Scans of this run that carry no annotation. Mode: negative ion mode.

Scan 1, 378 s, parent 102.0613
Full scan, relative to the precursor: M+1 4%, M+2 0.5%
{41.9998, 1000}.

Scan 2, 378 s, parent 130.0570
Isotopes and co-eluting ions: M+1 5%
{41.9998, 1000}; {45.9968, 428}; {58.0302, 1000}.

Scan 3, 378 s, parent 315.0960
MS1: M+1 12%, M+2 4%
{102.0570, 350}; {128.0347, 309}; {146.0437, 1000}; {168.0292, 331}; {186.0236, 45}.

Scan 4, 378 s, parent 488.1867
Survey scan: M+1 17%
{102.0528, 72}; {128.0315, 83}; {146.0454, 1000}.

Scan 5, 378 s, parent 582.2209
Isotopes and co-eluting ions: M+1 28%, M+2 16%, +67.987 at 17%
{128.0379, 56}; {146.0454, 1000}; {175.0171, 56}; {192.0498, 56}; {254.0684, 56}; {272.0817, 310}; {277.1093, 56}; {304.0592, 558}; {309.0886, 113}; {564.1747, 84}.

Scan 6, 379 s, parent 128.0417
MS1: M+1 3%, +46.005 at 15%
{45.9949, 857}; {66.0340, 857}; {82.0305, 857}; {128.0428, 1000}.

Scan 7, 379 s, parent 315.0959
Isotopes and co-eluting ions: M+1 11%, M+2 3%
{102.0557, 272}; {128.0333, 287}; {146.0456, 1000}; {168.0239, 476}; {186.0219, 41}.

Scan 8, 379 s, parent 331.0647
{102.0557, 320}; {128.0317, 243}; {146.0473, 1000}; {168.0275, 91}; {171.0099, 91}; {183.9881, 91}; {202.0068, 361}; {269.0469, 166}; {313.0347, 299}; {314.0201, 91}.

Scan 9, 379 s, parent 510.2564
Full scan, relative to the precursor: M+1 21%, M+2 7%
{128.0349, 146}; {146.0422, 146}; {153.0655, 146}; {168.0275, 366}; {170.0959, 146}; {210.0874, 1000}; {224.0972, 146}; {242.1102, 366}; {267.1119, 146}; {299.1322, 293}.

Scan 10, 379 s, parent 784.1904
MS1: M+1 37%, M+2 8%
{78.9605, 52}; {96.9701, 103}; {180.9925, 52}; {210.0874, 52}; {272.9636, 52}; {332.0857, 52}; {346.0559, 624}; {408.0195, 52}; {437.0818, 1000}; {510.2310, 282}.

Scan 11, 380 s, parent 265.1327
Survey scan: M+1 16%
{43.0030, 44}; {59.0129, 133}; {75.0090, 44}; {79.9602, 44}; {83.0519, 44}; {87.0131, 89}; {94.0286, 1000}; {96.9604, 133}; {124.0043, 89}; {135.0535, 89}.

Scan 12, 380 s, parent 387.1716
{59.0161, 250}; {83.0493, 250}; {94.0286, 1000}; {120.9591, 500}; {128.0285, 500}; {145.0589, 500}; {181.0568, 500}; {238.0797, 500}; {283.1425, 500}; {369.2058, 500}.

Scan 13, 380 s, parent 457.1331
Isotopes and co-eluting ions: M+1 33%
{182.0110, 400}; {256.0347, 1000}; {268.0498, 400}; {289.0493, 400}; {297.1231, 400}; {310.1027, 600}; {335.1016, 400}; {377.0999, 600}; {395.1165, 400}; {439.0995, 1000}.

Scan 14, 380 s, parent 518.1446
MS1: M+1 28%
{61.9902, 500}; {87.0052, 500}; {124.0105, 500}; {145.0521, 500}; {146.0439, 750}; {150.9690, 1000}; {175.0284, 500}; {224.0719, 500}; {258.0557, 500}; {370.9955, 500}.

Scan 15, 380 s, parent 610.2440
{86.0236, 125}; {115.0020, 125}; {154.0512, 1000}; {176.0599, 250}; {377.1572, 920}; {393.1497, 312}; {447.1607, 437}; {491.1510, 250}; {509.1650, 312}; {592.1964, 397}.

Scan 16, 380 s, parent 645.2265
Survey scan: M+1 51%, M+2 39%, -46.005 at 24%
{146.0388, 333}; {149.0447, 666}; {175.0247, 333}; {193.0426, 333}; {377.1599, 666}; {447.1577, 666}; {512.2901, 666}; {565.2139, 666}; {592.1964, 666}; {610.2274, 1000}.

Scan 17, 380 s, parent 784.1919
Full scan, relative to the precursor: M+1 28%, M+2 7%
{96.9687, 86}; {180.9906, 86}; {346.0559, 731}; {437.0876, 1000}; {455.1033, 57}; {517.0468, 57}; {645.1932, 86}; {740.3295, 57}; {781.6863, 57}.

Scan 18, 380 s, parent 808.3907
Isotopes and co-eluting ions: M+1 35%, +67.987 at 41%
{146.0439, 124}; {260.0801, 62}; {278.0930, 62}; {346.0559, 124}; {377.1408, 62}; {407.9997, 62}; {437.0964, 186}; {465.1837, 124}; {784.1597, 1000}; {784.3250, 186}.

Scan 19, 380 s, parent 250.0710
{71.0131, 70}; {133.0457, 93}; {134.0477, 1000}; {162.0805, 70}; {168.0329, 46}.

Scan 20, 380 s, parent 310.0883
{45.9959, 157}; {94.0340, 157}; {95.0328, 313}; {106.9774, 157}; {110.0220, 313}; {110.9837, 157}; {124.0089, 1000}; {181.0302, 470}; {265.0532, 313}; {266.1135, 313}.

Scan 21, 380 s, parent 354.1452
{78.9530, 333}; {102.0528, 333}; {128.0348, 1000}; {146.0404, 333}; {156.0354, 333}; {171.0042, 333}; {186.0160, 333}; {200.0461, 333}; {332.0931, 667}; {336.0152, 667}.

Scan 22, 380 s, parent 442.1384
{87.0117, 1000}; {101.0276, 500}; {124.0089, 500}; {143.0432, 1000}; {146.0540, 500}; {154.0423, 500}; {170.0280, 500}; {171.0079, 500}; {284.1151, 500}; {364.1063, 1000}.

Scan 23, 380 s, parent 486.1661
{111.0192, 250}; {124.0136, 500}; {128.0443, 250}; {146.0472, 1000}; {200.0441, 250}; {300.1464, 250}; {339.0462, 250}; {406.1139, 250}; {446.1506, 500}; {456.1889, 250}.

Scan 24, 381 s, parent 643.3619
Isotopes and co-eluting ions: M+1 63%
{129.0225, 141}; {191.0152, 141}; {253.0683, 282}; {510.2974, 564}; {511.2851, 141}; {519.2088, 141}; {580.3040, 141}; {590.2892, 141}; {608.2672, 141}; {625.3124, 1000}.

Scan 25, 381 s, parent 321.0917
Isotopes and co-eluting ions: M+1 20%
{41.9971, 152}; {61.9890, 1000}; {62.9922, 152}; {88.0438, 228}; {115.0019, 304}; {132.0377, 228}; {141.0701, 228}; {147.0492, 228}; {186.0678, 304}; {206.0413, 228}.

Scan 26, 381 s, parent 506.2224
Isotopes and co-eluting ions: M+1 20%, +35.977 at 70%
{100.0426, 194}; {146.0523, 97}; {168.0274, 97}; {170.0426, 97}; {190.0744, 484}; {209.0924, 194}; {299.1295, 290}; {332.0880, 194}; {337.0541, 691}; {359.0345, 1000}.

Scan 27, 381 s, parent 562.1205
{78.9205, 149}; {190.0686, 299}; {224.0718, 448}; {225.0510, 299}; {253.0504, 1000}; {271.0628, 748}; {303.0286, 448}; {305.0452, 748}; {499.3066, 299}; {544.2629, 299}.

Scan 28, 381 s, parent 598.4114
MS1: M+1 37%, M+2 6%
{128.0363, 46}; {146.0455, 1000}; {271.0466, 46}; {598.4088, 92}.

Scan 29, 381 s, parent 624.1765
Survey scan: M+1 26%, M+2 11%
{87.0065, 333}; {122.9797, 333}; {146.0489, 333}; {170.0482, 333}; {241.0092, 333}; {364.1143, 333}; {380.1951, 1000}; {406.1309, 333}; {463.2455, 333}; {613.2892, 667}.

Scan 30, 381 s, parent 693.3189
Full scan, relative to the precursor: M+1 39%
{130.0558, 121}; {142.0516, 104}; {204.0792, 121}; {351.0642, 121}; {377.1542, 705}; {486.2081, 364}; {546.0708, 121}; {624.1498, 1000}; {649.3222, 121}; {675.1967, 121}.

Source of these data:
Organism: Haliotis discus hannai
MS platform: ABI Sciex 5600 TripleTOF
Material: hepatopancreas
Acclimation: 30 °C for 62 days
Treatment: 31 °C acute heat for 3 hours
Method: negative ion mode, HILIC
Sample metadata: heat exposure: group H exposure to 31°C for 3hours; chromatography: HILIC; Acquity UPLC BEH Amide (100 x 2.1mm, 1.7µm)
Dataset: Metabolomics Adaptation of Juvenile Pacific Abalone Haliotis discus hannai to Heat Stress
